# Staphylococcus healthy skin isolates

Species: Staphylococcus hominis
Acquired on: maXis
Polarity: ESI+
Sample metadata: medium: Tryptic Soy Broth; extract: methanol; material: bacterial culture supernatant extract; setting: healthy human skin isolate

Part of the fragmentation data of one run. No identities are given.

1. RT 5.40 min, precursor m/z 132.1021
strong (>30%): 86.099 132.104
medium (5-30%): 87.103
weak (<5%): 87.028

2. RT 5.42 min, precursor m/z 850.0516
strong (>30%): 808.003 809.011
medium (5-30%): 175.992 227.920 228.900 230.107 237.131 245.110 245.943 249.887 252.965 267.154 268.911 287.967 329.178 339.943 411.941 431.937 543.953 547.683 587.974 675.993 676.994 682.068 787.993 807.883 809.984 850.040

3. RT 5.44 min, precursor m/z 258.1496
strong (>30%): 143.060 144.079 144.100 156.077 170.081 177.164 197.125 202.082 203.082 209.187 212.141 235.001 238.147 240.268 241.221
medium (5-30%): 241.071

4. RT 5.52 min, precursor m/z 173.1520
strong (>30%): 173.151
medium (5-30%): 89.057 103.075 115.033 117.090
weak (<5%): 86.109 149.938 167.942 171.110

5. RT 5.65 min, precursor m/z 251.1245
strong (>30%): 251.125
medium (5-30%): 209.939

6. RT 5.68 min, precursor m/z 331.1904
strong (>30%): 115.075 125.099 260.138 269.266 271.216 275.122 276.162 289.049 309.025 329.154 329.204
medium (5-30%): 110.921 287.090 329.013

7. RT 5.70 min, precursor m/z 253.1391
strong (>30%): 253.137
medium (5-30%): 137.056 165.049 197.053 197.077 198.072 213.183 221.113 222.118 225.115 230.906 233.190 235.049

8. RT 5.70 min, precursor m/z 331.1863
strong (>30%): 331.186
medium (5-30%): 150.053 216.062 219.205 267.101 273.194 276.152 277.144 279.101 288.145 312.182 312.294 314.174
weak (<5%): 269.208

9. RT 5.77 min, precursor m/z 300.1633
strong (>30%): 282.274
medium (5-30%): 121.106 184.029 185.128 195.120 215.136 243.190 248.943 257.251 280.224 282.217 283.230 283.277

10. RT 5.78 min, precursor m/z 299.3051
strong (>30%): 282.286 299.302
medium (5-30%): 152.060 163.069 217.124 232.918 239.234 244.882 252.791 257.242 261.113 265.766 268.873 281.988 282.238 283.281 284.296
weak (<5%): 240.240

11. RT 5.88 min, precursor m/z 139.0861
strong (>30%): 109.073 139.089
medium (5-30%): 110.073 121.073
weak (<5%): 101.943

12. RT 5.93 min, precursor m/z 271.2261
strong (>30%): 212.146 271.230
medium (5-30%): 95.082 103.076 142.944 177.162 211.139 217.197 232.052 235.198 239.131 252.217 253.201 255.169 269.254

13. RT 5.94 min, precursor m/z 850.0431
strong (>30%): 808.003 809.004 850.036
medium (5-30%): 135.009 153.001 246.988 297.923 299.933 319.928 320.948 339.941 347.983 349.981 432.938 451.956 460.969 501.973 563.963 636.004 655.968 675.979 693.947 695.012 750.999 807.649 807.801 807.894 814.232

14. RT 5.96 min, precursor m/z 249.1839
strong (>30%): 249.184
medium (5-30%): 193.124

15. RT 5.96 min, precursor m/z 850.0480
strong (>30%): 808.005
medium (5-30%): 133.087 219.107 234.117 293.211 408.207 428.913 441.991 449.939 471.961 523.945 563.937 563.986 584.001 675.983 710.368 736.104 740.249 808.990 809.027
weak (<5%): 226.922 227.896 246.923 371.954 385.897 655.978 675.850 693.999

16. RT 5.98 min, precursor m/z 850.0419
strong (>30%): 807.999 808.993
medium (5-30%): 207.119 249.902 314.815 317.938 319.935 342.996 386.051 411.937 431.930 451.954 471.897 471.957 482.962 543.950 545.961 550.164 563.956 583.950 655.972 675.933 676.003 809.972
weak (<5%): 246.144 246.911 445.088 695.957

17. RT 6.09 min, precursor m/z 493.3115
strong (>30%): 493.309
medium (5-30%): 84.083 116.062 136.068 259.100
weak (<5%): 148.061 237.115 242.278 261.111 299.161 337.221 377.253 387.120 395.199

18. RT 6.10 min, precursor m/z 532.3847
strong (>30%): 93.074 127.080 148.081 178.115 190.003 209.122 233.194 236.998 242.199 253.213 271.150 299.120 320.044 335.945 335.986 341.216 359.242 400.124 403.217 409.297 446.182 469.137 515.200 515.349 525.215
medium (5-30%): 339.686 490.004 516.151

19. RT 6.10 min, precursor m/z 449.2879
strong (>30%): 449.290
medium (5-30%): 200.005 215.074 223.924 254.220 401.041 414.263 425.146

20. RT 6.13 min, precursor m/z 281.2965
strong (>30%): 281.294
medium (5-30%): 163.033 205.160 206.071 222.209

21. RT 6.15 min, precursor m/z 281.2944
strong (>30%): 281.292
medium (5-30%): 125.035 167.072 211.171 229.033 253.247 261.194 263.234
weak (<5%): 265.841

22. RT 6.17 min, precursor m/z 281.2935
strong (>30%): 281.290
medium (5-30%): 170.154
weak (<5%): 264.170

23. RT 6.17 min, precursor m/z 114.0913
strong (>30%): 114.093
weak (<5%): 113.247

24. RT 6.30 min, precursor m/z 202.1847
strong (>30%): 83.090 89.060 90.063 95.086 97.998 103.077 124.121 134.016 160.076 163.148 165.984 183.178

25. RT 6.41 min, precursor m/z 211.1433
strong (>30%): 211.140
medium (5-30%): 86.097 155.153 156.082 168.086 183.151 193.069
weak (<5%): 167.150

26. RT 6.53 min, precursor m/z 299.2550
strong (>30%): 95.085 109.100 131.006 235.237 257.143 263.239 264.236 276.262 279.099 281.237 281.255 282.263
medium (5-30%): 234.227 254.261 279.236 283.260

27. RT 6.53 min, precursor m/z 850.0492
strong (>30%): 807.997 850.057
medium (5-30%): 169.010 193.971 232.920 245.934 246.925 250.916 289.931 299.923 359.954 371.954 431.918 434.941 498.912 525.076 529.796 541.967 561.064 563.981 590.124 609.096 637.256 675.967 694.005 807.822 808.956 809.010

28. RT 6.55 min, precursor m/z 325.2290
strong (>30%): 323.268 325.233
medium (5-30%): 117.949 283.270 310.280 323.218

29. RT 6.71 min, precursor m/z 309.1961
strong (>30%): 123.034 211.137 250.169 265.123 288.073

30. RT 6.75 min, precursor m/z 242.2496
strong (>30%): 242.248
medium (5-30%): 185.129 232.755

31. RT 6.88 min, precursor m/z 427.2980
strong (>30%): 427.294
medium (5-30%): 206.113 211.149 223.095 243.098 247.236 343.232 347.967 356.216 371.354 371.402 411.296 423.781 425.288
weak (<5%): 371.730

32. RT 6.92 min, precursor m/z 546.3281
strong (>30%): 263.040 375.172 431.228 487.297
medium (5-30%): 95.005 227.016 263.096 264.046 319.113 320.057 320.118 375.126 376.151 377.146 377.181 432.222 487.217 488.296 489.219 502.988 508.188 509.280
weak (<5%): 433.228 453.201 481.063 487.170 498.904

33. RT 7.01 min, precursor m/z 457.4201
strong (>30%): 211.202 229.211
medium (5-30%): 89.059 95.087 103.052 129.133 137.130 141.168 193.197 211.173 212.208 219.114 229.154 230.181 230.218 247.196 299.084 395.206 422.302
weak (<5%): 211.266 248.223

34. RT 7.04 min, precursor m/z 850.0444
strong (>30%): 808.000
medium (5-30%): 227.927 245.932 297.939 372.896 431.952 452.968 495.896 501.000 523.968 635.963 655.997 675.977 806.529 807.888 808.931 808.986 850.048
weak (<5%): 183.953 240.967 299.918 320.940 360.763 439.959 452.928 471.937 523.939 656.993

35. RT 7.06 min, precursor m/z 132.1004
strong (>30%): 86.098 132.102

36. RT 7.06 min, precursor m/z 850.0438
strong (>30%): 807.991 850.056
medium (5-30%): 203.124 216.956 230.932 238.893 245.938 267.000 299.936 319.938 374.934 431.937 439.992 441.986 451.970 476.802 510.170 514.663 523.974 563.959 564.947 672.806 807.798 807.868 808.932 808.997 809.975 847.578

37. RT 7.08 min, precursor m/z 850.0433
strong (>30%): 807.998
medium (5-30%): 227.924 245.937 287.946 318.934 320.924 329.959 338.908 339.947 359.939 361.942 391.726 436.903 487.115 504.709 515.970 523.719 538.285 542.598 543.951 563.991 616.690 655.887 675.976 807.911 809.004 836.577 850.042

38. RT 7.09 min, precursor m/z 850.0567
strong (>30%): 808.002 850.055
medium (5-30%): 87.049 208.927 246.917 250.916 290.942 299.929 319.943 323.095 337.782 339.037 359.918 360.951 416.904 431.936 486.117 501.009 503.934 563.920 563.978 643.987 675.977 802.186 806.547 807.844 809.003 809.052

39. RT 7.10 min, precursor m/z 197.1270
strong (>30%): 197.125
medium (5-30%): 179.098
weak (<5%): 80.948

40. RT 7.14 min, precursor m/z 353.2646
strong (>30%): 331.300 353.261
medium (5-30%): 103.052 112.117 131.073 249.276 274.991 291.187 338.312 345.851 349.318 351.247
weak (<5%): 140.985 293.193 341.111

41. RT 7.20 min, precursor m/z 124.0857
strong (>30%): 124.040 124.089
medium (5-30%): 123.074 123.097 124.061

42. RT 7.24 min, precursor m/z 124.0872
strong (>30%): 124.088
medium (5-30%): 123.049 123.093 123.119

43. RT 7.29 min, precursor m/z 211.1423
strong (>30%): 211.141
medium (5-30%): 151.062 183.143 184.150

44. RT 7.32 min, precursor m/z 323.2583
strong (>30%): 321.232 323.257
medium (5-30%): 215.108 321.165 321.281
weak (<5%): 247.232

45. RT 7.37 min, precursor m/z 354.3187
strong (>30%): 331.301 332.317 354.318
medium (5-30%): 125.128 142.951 158.924 268.974 295.114 310.299 313.197 313.284 314.298 330.278 331.197 331.266 331.936 335.196

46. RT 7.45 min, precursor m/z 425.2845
strong (>30%): 80.951 96.917 173.005 221.180 257.114 302.791 324.313 389.291 423.190
medium (5-30%): 319.998

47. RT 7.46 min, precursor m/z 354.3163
strong (>30%): 331.301
medium (5-30%): 89.046 113.074 147.081 171.155 230.114 235.050 289.284 295.105 295.292 313.296 332.316 333.297 336.797 338.335 339.271 349.290
weak (<5%): 223.058

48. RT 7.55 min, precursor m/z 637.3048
strong (>30%): 637.305
medium (5-30%): 260.985 284.106 292.051 336.974 337.024 393.089 395.101 525.161 581.235 582.223 582.252
weak (<5%): 205.195 254.832 283.106 338.030 340.265 343.010 394.089 411.124 413.053 466.571 469.256 527.220 573.305 578.294 583.099 617.408

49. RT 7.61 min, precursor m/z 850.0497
strong (>30%): 807.996 809.005
medium (5-30%): 151.915 245.933 248.910 319.931 320.912 388.982 431.943 436.930 443.016 450.970 495.971 516.971 563.981 583.897 596.910 641.877 655.971 656.012 675.986 676.975 690.853 694.004 695.978 766.957 789.990 807.891

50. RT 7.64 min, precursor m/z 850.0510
strong (>30%): 807.999
medium (5-30%): 313.199 331.216 543.977 563.901 583.971 635.958 675.965 676.966 695.990 808.910 809.025 847.505 850.057
weak (<5%): 173.998 175.989 216.955 221.961 228.906 245.936 304.926 322.933 391.916 482.985 500.983 523.980 677.006 810.971

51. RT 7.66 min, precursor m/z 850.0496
strong (>30%): 808.006 809.004 850.042
medium (5-30%): 247.934 248.920 299.928 307.979 313.211 319.925 331.212 339.938 543.926 583.950 675.971 807.755 807.928
weak (<5%): 228.911 237.938 269.935 317.913 320.858 328.961 360.917 466.172 483.016 517.154 695.998 809.990
